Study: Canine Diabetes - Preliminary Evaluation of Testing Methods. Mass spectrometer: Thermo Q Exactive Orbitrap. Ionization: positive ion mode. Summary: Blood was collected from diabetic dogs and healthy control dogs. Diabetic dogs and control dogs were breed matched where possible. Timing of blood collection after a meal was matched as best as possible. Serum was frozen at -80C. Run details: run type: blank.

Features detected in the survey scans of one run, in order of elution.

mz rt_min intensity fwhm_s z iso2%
129.0655 17.01 3.2e5 1 - -
119.0814 17.01 3.0e5 3 - -
76.0393 17.01 2.9e5 1 - -
83.0400 17.01 1.8e5 4 - -
139.0975 17.01 1.6e5 1 - -
72.0808 17.01 1.2e5 14 - -
177.0544 17.01 1.2e5 8 - -
102.0549 17.01 1.0e5 9 - -
104.0705 17.01 9.8e4 2 - -
116.0705 17.01 8.1e4 17 - -
139.0864 17.01 7.7e4 3 - -
138.1024 17.01 5.3e5 4 - -
154.0974 17.01 4.2e5 4 1 -
181.1078 17.01 3.4e5 3 - -
97.0523 17.01 3.3e5 2 - -
127.0863 17.01 2.3e5 2 - -
169.0845 17.01 1.8e5 3 - -
150.1027 17.01 1.8e5 4 - -
84.0574 17.01 1.4e5 1 - -
223.0959 17.01 1.2e5 3 - -
216.1233 17.01 6.7e4 3 - -
160.0741 17.02 5.9e5 2 - -
114.0681 17.02 2.6e5 3 - -
80.0495 17.02 1.9e5 7 - -
141.0787 17.02 1.7e5 3 - -
200.0925 17.02 4.0e5 5 - -
147.0664 17.02 2.6e5 4 - -
175.0982 17.02 2.3e5 2 - -
195.0872 17.02 3.7e5 17 1 -
162.0902 17.02 3.0e5 4 - -
171.1010 17.02 1.0e5 4 - -
164.0814 17.02 1.0e5 4 - -
137.0585 17.02 9.8e4 7 - -
214.1082 17.02 9.6e4 3 - -
185.1167 17.02 8.5e4 6 - -
206.0795 17.02 7.6e4 2 - -
183.0636 17.02 7.3e4 3 - -
72.0444 17.03 6.1e5 4 - -
178.0846 17.03 3.3e5 4 - -
139.0740 17.03 2.8e5 5 - -
150.0901 17.03 2.4e5 4 - -
135.0666 17.03 1.4e5 2 - -
83.0804 17.03 1.4e5 6 - -
171.1377 17.03 9.5e4 6 - -
169.1220 17.03 9.2e4 4 - -
157.0856 17.03 8.9e4 4 - -
217.1792 17.03 6.8e4 3 - -
152.0817 17.03 6.0e5 8 - -
189.1134 17.03 4.3e5 7 1 -
191.0922 17.03 3.0e5 5 - -
115.0750 17.03 2.0e5 10 - -
233.1263 17.03 1.2e5 3 - -
167.1059 17.03 1.2e5 2 - -
146.0711 17.03 1.1e5 4 - -
154.0609 17.03 7.0e4 2 - -
194.1159 17.03 3.7e5 5 - -
141.0658 17.03 1.9e5 5 - -
187.0972 17.03 8.7e4 4 - -
83.0813 17.04 1.0e5 3 - -
199.1688 17.04 3.0e5 8 - -
159.0662 17.04 2.9e5 8 - -
100.0523 17.04 2.0e5 5 - -
82.0417 17.04 1.8e5 2 - -
97.0634 17.04 1.8e5 7 - -
127.0747 17.04 1.2e5 6 - -
122.0837 17.04 1.1e5 5 - -
185.1532 17.04 8.6e4 3 - -
109.0632 17.05 4.1e5 7 - -
84.0443 17.05 3.8e5 8 - -
164.1059 17.05 1.0e5 4 - -
139.1114 17.05 7.5e4 6 - -
127.0499 17.05 7.3e4 3 - -
136.0504 17.05 4.3e5 5 - -
150.0978 17.05 1.1e5 9 - -
97.0588 17.05 8.5e4 4 - -
166.0854 17.06 3.4e5 6 - -
101.0597 17.06 2.1e5 10 - -
129.0906 17.06 1.4e5 7 - -
199.0848 17.06 1.3e5 7 - -
157.1219 17.06 1.1e5 6 - -
84.0680 17.06 8.8e4 2 - -
164.1005 17.06 2.2e5 8 - -
154.0863 17.07 8.8e4 7 - -
83.0411 17.07 8.3e4 4 - -
79.0417 17.07 2.1e5 10 - -
248.1134 17.07 1.7e5 6 - -
127.0820 17.07 1.0e5 5 - -
179.1543 17.07 8.0e4 9 - -
137.0818 17.08 6.2e5 10 - -
127.0693 17.08 5.8e5 8 - -
215.1161 17.08 4.1e5 7 - -
122.0472 17.08 2.3e5 8 - -
225.0976 17.08 1.8e5 9 - -
108.0374 17.08 1.6e5 5 - -
85.0523 17.08 1.5e5 17 - -
127.0632 17.08 1.2e5 7 - -
207.1190 17.08 1.1e5 4 - -
179.0272 17.08 9.1e4 4 - -
85.0759 17.08 1.4e5 5 - -
106.0400 17.08 1.0e5 5 - -
173.0817 17.08 2.0e5 11 - -
108.0992 17.08 1.5e5 2 - -
110.0748 17.08 9.4e4 1 - -
176.1690 17.08 9.2e4 3 - -
179.1582 17.08 8.1e4 2 - -
82.0418 17.09 2.3e5 5 - -
137.0943 17.09 2.2e5 10 - -
175.0863 17.09 1.9e5 6 - -
109.1009 17.10 9.1e4 4 - -
112.0504 17.10 1.5e5 1 - -
143.1064 17.10 1.3e5 7 - -
176.1653 17.10 1.2e5 8 - -
121.0754 17.11 1.3e5 11 - -
178.1119 17.11 9.0e4 5 - -
149.1321 17.11 8.7e4 5 - -
85.0647 17.11 1.3e5 6 - -
134.0602 17.11 1.5e5 8 - -
180.0890 17.12 2.8e5 9 - -
113.0601 17.12 1.7e5 10 - -
168.0892 17.12 1.6e5 7 - -
93.0403 17.12 1.5e5 7 - -
81.0258 17.12 1.4e5 7 - -
176.0446 17.12 1.2e5 6 - -
99.0441 17.12 8.6e4 3 - -
81.0650 17.12 8.4e4 2 - -
166.0608 17.13 4.0e5 9 - -
148.0744 17.13 3.0e5 10 - -
109.0651 17.13 1.6e5 3 - -
124.0762 17.14 4.0e5 6 - -
99.0506 17.14 1.0e5 2 - -
106.0525 17.15 3.2e5 10 - -
177.1021 17.15 3.2e5 8 - -
166.1083 17.15 2.1e5 7 - -
119.0605 17.15 1.2e5 15 - -
181.0983 17.15 9.5e4 7 - -
152.1051 17.15 8.1e4 6 - -
149.0342 17.15 1.4e5 3 - -
71.0856 17.15 7.3e4 1 - -
96.0555 17.17 3.9e5 3 - -
109.0396 17.17 2.5e5 14 - -
95.0496 17.17 1.6e5 6 - -
189.1085 17.17 7.7e4 3 - -
150.0789 17.18 6.3e5 8 1 -
91.0290 17.18 5.8e5 5 - -
148.0816 17.18 2.4e5 8 - -
126.0424 17.18 9.0e4 11 - -
71.0366 17.18 5.3e5 3 - -
121.0527 17.18 1.5e5 7 - -
125.0343 17.18 1.1e5 8 - -
97.0396 17.18 4.0e5 14 - -
207.0870 17.18 1.4e5 8 - -
104.0368 17.19 1.4e5 10 - -
175.0981 17.20 3.0e5 5 - -
136.0760 17.20 6.5e5 8 - -
137.0857 17.20 1.1e5 5 - -
94.0297 17.20 6.8e4 1 - -
97.0635 17.21 7.3e4 2 - -
118.0523 17.21 1.4e5 7 - -
135.0364 17.21 2.7e5 8 - -
161.0291 17.21 2.0e5 5 - -
94.0279 17.21 9.7e4 5 - -
70.0288 17.22 7.4e4 1 - -
161.1385 17.22 1.7e5 3 - -
163.0885 17.22 1.6e5 5 - -
177.0891 17.22 7.7e4 8 - -
135.1228 17.23 1.4e5 2 - -
95.0238 17.23 9.2e4 3 - -
153.0768 17.23 8.9e4 3 - -
123.1168 17.24 1.4e5 2 - -
84.0443 17.25 8.5e4 2 - -
161.0249 17.28 7.7e4 4 - -
135.0381 17.29 1.2e5 5 - -
83.0854 17.29 7.3e4 4 - -
86.0235 17.30 1.8e5 2 - -
70.0288 17.30 1.3e5 14 - -
86.0235 17.35 2.5e5 2 - -
135.1213 17.37 9.0e4 2 - -
83.0854 17.37 1.1e5 5 - -
86.0235 17.39 2.6e5 1 - -
86.0235 17.43 2.7e5 2 - -
83.0854 17.46 1.2e5 5 - -
